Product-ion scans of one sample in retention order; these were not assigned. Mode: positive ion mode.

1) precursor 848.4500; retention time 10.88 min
ions = [
    (416.2834, 100),
    (417.3226, 74),
    (434.3098, 59),
    (415.2044, 48),
    (433.1762, 46),
    (830.5638, 37),
    (662.4877, 25),
    (432.2272, 24),
    (645.4947, 21),
    (297.1487, 15)
]

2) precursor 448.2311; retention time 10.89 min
ions = [
    (431.1960, 100),
    (392.0935, 30),
    (430.4961, 19),
    (391.1085, 10),
    (432.1651, 5),
    (413.1933, 5)
]

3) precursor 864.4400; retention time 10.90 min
ions = [
    (847.5812, 100),
    (829.6005, 34),
    (679.6344, 30),
    (653.7169, 19),
    (846.9384, 19),
    (845.6555, 16),
    (485.3608, 9),
    (818.4924, 8),
    (856.1721, 8),
    (397.2143, 8)
]

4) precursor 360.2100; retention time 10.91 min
ions = [
    (192.0538, 100),
    (193.0452, 74),
    (191.0650, 63),
    (316.3324, 4)
]

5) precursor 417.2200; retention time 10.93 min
ions = [
    (119.0464, 100),
    (120.0407, 71),
    (297.0941, 25),
    (121.0495, 20),
    (296.0895, 18),
    (126.9818, 8),
    (279.0930, 7),
    (133.0064, 6),
    (278.0751, 6),
    (134.0238, 5)
]

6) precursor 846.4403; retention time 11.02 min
ions = [
    (415.2263, 100),
    (432.2836, 60),
    (646.5858, 15),
    (722.6664, 13),
    (816.3657, 11),
    (624.4276, 9),
    (709.4301, 8),
    (496.1735, 7),
    (711.3663, 6),
    (661.7413, 5)
]

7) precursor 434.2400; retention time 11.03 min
ions = [
    (417.2206, 100),
    (323.1180, 23),
    (416.2795, 16),
    (229.0383, 9),
    (403.0766, 9),
    (300.1233, 5),
    (359.1501, 5),
    (399.1577, 5),
    (209.0745, 5),
    (210.0441, 4)
]

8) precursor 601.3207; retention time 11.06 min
ions = [
    (529.2629, 100),
    (557.7626, 81),
    (487.1415, 72),
    (401.2070, 66),
    (583.3143, 44),
    (201.0727, 24),
    (329.1419, 18),
    (584.4203, 17),
    (511.2847, 13),
    (580.7646, 12)
]

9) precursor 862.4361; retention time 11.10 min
ions = [
    (827.6666, 100),
    (845.4526, 73),
    (844.5488, 63),
    (677.6039, 56),
    (831.9254, 55),
    (655.4972, 24),
    (818.3634, 22),
    (775.5222, 19),
    (757.5167, 18),
    (436.8577, 18)
]

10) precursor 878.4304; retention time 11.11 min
ions = [
    (860.5927, 100),
    (843.4990, 62),
    (861.4093, 41),
    (447.0702, 39),
    (836.5882, 30),
    (448.3891, 28),
    (727.3254, 23),
    (461.1681, 16),
    (788.5450, 16),
    (805.1491, 15)
]

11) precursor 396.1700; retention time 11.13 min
ions = [
    (229.0800, 100),
    (191.1066, 58),
    (161.0957, 24),
    (135.0802, 17),
    (228.0871, 4)
]

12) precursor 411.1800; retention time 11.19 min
ions = [
    (133.0294, 100),
    (261.0782, 32),
    (243.0670, 27),
    (393.2508, 19),
    (392.3247, 11),
    (111.0154, 9),
    (277.0915, 7),
    (375.2839, 6)
]

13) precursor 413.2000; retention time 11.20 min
ions = [
    (279.0863, 100),
    (133.0162, 28),
    (395.2018, 26),
    (119.0541, 25),
    (128.9833, 15),
    (263.0815, 15),
    (245.0774, 14),
    (199.0837, 11),
    (215.0423, 8),
    (173.0326, 7)
]

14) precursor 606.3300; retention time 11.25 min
ions = [
    (495.2840, 100),
    (494.2975, 35),
    (135.0058, 11),
    (135.9996, 7),
    (493.2896, 7),
    (421.2126, 6)
]

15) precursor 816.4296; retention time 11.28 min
ions = [
    (631.5582, 100),
    (799.3976, 23),
    (605.5115, 21),
    (781.4192, 13),
    (798.4273, 9),
    (630.7085, 6),
    (632.2543, 5)
]

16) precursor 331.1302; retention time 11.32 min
ions = [
    (275.0357, 100),
    (174.9609, 56),
    (231.0248, 35),
    (313.1483, 24),
    (83.0393, 9),
    (226.9825, 8),
    (312.2005, 7),
    (180.9509, 5),
    (285.1129, 4)
]

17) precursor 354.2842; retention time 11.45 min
ions = [
    (103.0719, 100),
    (175.0693, 77),
    (337.1484, 37)
]

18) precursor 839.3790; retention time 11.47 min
ions = [
    (654.5804, 100),
    (653.5842, 59),
    (804.4713, 27),
    (803.5448, 20),
    (821.6027, 12),
    (822.5101, 10),
    (779.4980, 9),
    (820.7253, 5),
    (652.7014, 4)
]

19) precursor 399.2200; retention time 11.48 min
ions = [
    (119.0529, 100),
    (279.0842, 34),
    (261.0539, 19),
    (381.2315, 17),
    (263.0787, 13),
    (128.9685, 8),
    (299.1613, 7),
    (132.9941, 5)
]

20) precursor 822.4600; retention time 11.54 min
ions = [
    (805.4966, 100),
    (804.4595, 80),
    (733.4426, 11),
    (732.4313, 7)
]

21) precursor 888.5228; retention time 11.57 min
ions = [
    (282.9725, 100),
    (628.5746, 84),
    (853.4465, 47),
    (871.4194, 44),
    (606.6716, 43),
    (870.4738, 41),
    (283.9808, 17),
    (627.6887, 13),
    (703.5880, 11),
    (797.4938, 11)
]

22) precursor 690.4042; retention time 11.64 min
ions = [
    (655.4210, 100),
    (673.4084, 67),
    (601.3828, 38),
    (473.3027, 24),
    (455.2802, 18),
    (255.1372, 16),
    (273.1425, 12),
    (401.2211, 7),
    (672.6113, 5),
    (529.2562, 4)
]

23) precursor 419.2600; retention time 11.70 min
ions = [
    (252.1328, 100),
    (251.1355, 66),
    (209.0700, 35),
    (210.0713, 32),
    (342.1701, 30),
    (384.2030, 30),
    (402.2150, 21),
    (191.0824, 19),
    (192.0748, 17),
    (363.1674, 12)
]

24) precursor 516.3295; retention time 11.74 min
ions = [
    (499.2855, 100),
    (373.1349, 29),
    (498.3709, 18),
    (443.2429, 13),
    (481.2361, 8),
    (507.4028, 6),
    (460.2568, 5),
    (470.3404, 4),
    (430.1033, 4),
    (504.3526, 4)
]

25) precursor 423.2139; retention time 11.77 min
ions = [
    (405.2492, 100),
    (406.3154, 55),
    (388.2881, 25),
    (377.2359, 14),
    (387.2634, 14),
    (293.0842, 13),
    (404.3474, 11),
    (349.2062, 10),
    (294.1348, 10),
    (367.2224, 9)
]

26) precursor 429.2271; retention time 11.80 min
ions = [
    (133.0735, 100),
    (119.0486, 93),
    (411.2051, 27),
    (309.1161, 23),
    (215.0929, 18),
    (295.0820, 16),
    (279.0841, 13),
    (127.0031, 7),
    (105.0639, 6),
    (355.2202, 5)
]

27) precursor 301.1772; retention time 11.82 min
ions = [
    (283.1739, 100),
    (255.1833, 32),
    (273.1881, 24),
    (245.1296, 15),
    (241.1426, 10),
    (282.2119, 9),
    (265.1557, 9),
    (259.1665, 8),
    (231.1380, 6),
    (227.1863, 6)
]

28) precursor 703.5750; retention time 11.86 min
ions = [
    (184.0190, 100),
    (685.5554, 19),
    (686.4863, 11)
]

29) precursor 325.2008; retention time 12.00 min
ions = [
    (269.1175, 100),
    (293.1481, 52),
    (307.1624, 40),
    (279.0786, 20),
    (237.0813, 8),
    (251.1411, 4),
    (308.1562, 4)
]

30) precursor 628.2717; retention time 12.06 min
ions = [
    (494.2383, 100),
    (534.2807, 46),
    (419.2423, 42),
    (341.3151, 30),
    (327.1875, 18),
    (619.1373, 16),
    (135.0245, 12),
    (611.3762, 9),
    (265.1090, 7),
    (342.3372, 6)
]

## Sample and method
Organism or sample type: Homo sapiens
MS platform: LTQ Orbitrap Velos
Preparation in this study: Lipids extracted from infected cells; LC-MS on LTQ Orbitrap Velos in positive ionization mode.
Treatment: icSARS-CoV infection
Strain: 2B4
Time: 72 h post-infection
Dose: MOI 5
Method: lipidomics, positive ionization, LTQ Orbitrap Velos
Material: cells
Dataset: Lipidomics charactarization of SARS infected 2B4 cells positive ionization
